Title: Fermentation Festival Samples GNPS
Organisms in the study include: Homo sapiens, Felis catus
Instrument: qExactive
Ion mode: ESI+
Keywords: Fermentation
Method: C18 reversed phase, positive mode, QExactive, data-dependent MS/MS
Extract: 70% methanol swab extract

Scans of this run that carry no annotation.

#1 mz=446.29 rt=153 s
mz,intensity
177.112,108
150.063,11
149.060,23
147.101,290
133.086,631
131.070,26
117.091,31
103.076,999

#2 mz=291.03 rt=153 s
mz,intensity
291.034,493
273.023,510
268.054,26
261.023,95
250.043,13
247.008,999
228.997,13
228.167,16
222.060,11
220.992,375
219.013,17
210.157,34
204.997,27
202.981,33
199.044,14
187.008,23
163.111,10
149.059,41
145.101,13
127.111,15
123.080,18
116.966,61
109.065,14
105.070,19
105.034,269

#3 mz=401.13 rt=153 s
mz,intensity
388.082,44
383.151,102
368.125,36
351.121,33
343.116,48
330.109,272
323.126,53
315.086,126
291.101,52
291.034,331
285.064,186
273.023,226
267.053,656
258.083,35
250.115,54
249.112,999
249.079,55
249.043,38
247.096,37
247.007,251
243.078,96
231.101,57
220.992,68
219.101,119
217.085,137
215.023,186
205.086,36
197.012,441
191.065,94
187.075,123
179.001,92
167.070,231
159.080,74
133.086,47
107.049,36
105.034,202

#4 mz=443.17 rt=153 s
mz,intensity
339.092,63
321.080,17
319.132,22
303.068,29
301.123,15
295.102,49
293.085,14
291.034,743
273.071,22
273.023,775
261.022,14
247.008,200
233.078,999
229.045,22
220.991,48
187.008,107
149.060,630
142.981,15
133.086,19
116.966,16
105.034,131

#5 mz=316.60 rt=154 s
mz,intensity
265.038,104
263.164,106
263.128,69
261.042,87
257.085,73
253.038,89
249.112,999
249.006,75
248.080,95
245.154,66
239.076,74
233.076,79
230.070,89
229.037,177
224.069,192
221.116,72
219.102,155
214.014,66
204.077,70
189.091,77
189.006,154
187.075,195
183.101,158
177.008,50
170.996,182
167.070,258
165.091,80
159.080,119
158.997,148
146.996,163
133.065,95
128.986,211
116.986,155
110.976,226
107.049,436
105.034,109

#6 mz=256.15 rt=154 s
mz,intensity
245.069,369
238.144,83
237.063,23
234.941,21
227.059,144
221.117,51
220.137,19
215.022,44
210.149,37
203.106,29
197.012,89
181.038,81
163.028,513
154.085,22
152.041,109
150.063,24
149.060,154
145.017,29
143.036,364
142.085,21
137.060,22
133.101,36
133.028,100
129.054,23
119.868,19
119.002,25
115.983,21
111.081,31
109.102,31
109.065,26
106.037,134
105.034,999
101.060,43

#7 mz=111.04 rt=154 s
mz,intensity
111.108,33
111.081,999
111.044,526

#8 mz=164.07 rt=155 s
mz,intensity
141.049,17
140.982,999
139.982,334
132.052,10
123.044,54
117.966,252
116.966,167
108.089,10
105.034,39

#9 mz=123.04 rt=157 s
mz,intensity
117.966,83
108.057,26
105.070,26
105.034,999
100.025,21

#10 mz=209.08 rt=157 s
mz,intensity
209.081,554
194.057,50
191.106,114
191.070,530
181.086,153
177.054,999
173.132,66
166.063,50
163.111,114
163.075,80
163.039,46
153.054,121
151.112,122
149.132,45
149.096,81
149.060,476
148.051,50
147.044,54
145.101,109
145.028,343
135.080,75
133.101,101
131.085,46
131.049,162
125.060,89
123.081,131
121.101,80
121.065,328
119.086,50
117.034,67
109.065,93
107.086,90
107.050,68
105.070,58
105.034,62
103.055,162

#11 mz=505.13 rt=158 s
mz,intensity
505.131,267
365.084,17
313.058,103
299.059,13
295.048,791
291.035,11
285.064,264
267.054,999
261.042,63
249.043,49
233.078,11
215.023,70
197.012,221
181.050,19
179.002,32
163.028,16
162.029,12
160.991,13
149.059,14

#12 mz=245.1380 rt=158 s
mz,intensity
245.138,377
227.127,271
227.059,30
199.188,15
189.112,611
171.101,224
163.111,27
153.091,86
143.106,51
139.112,25
135.117,14
135.080,95
125.096,999
121.101,20
117.070,19
111.081,20
109.101,41
107.086,182
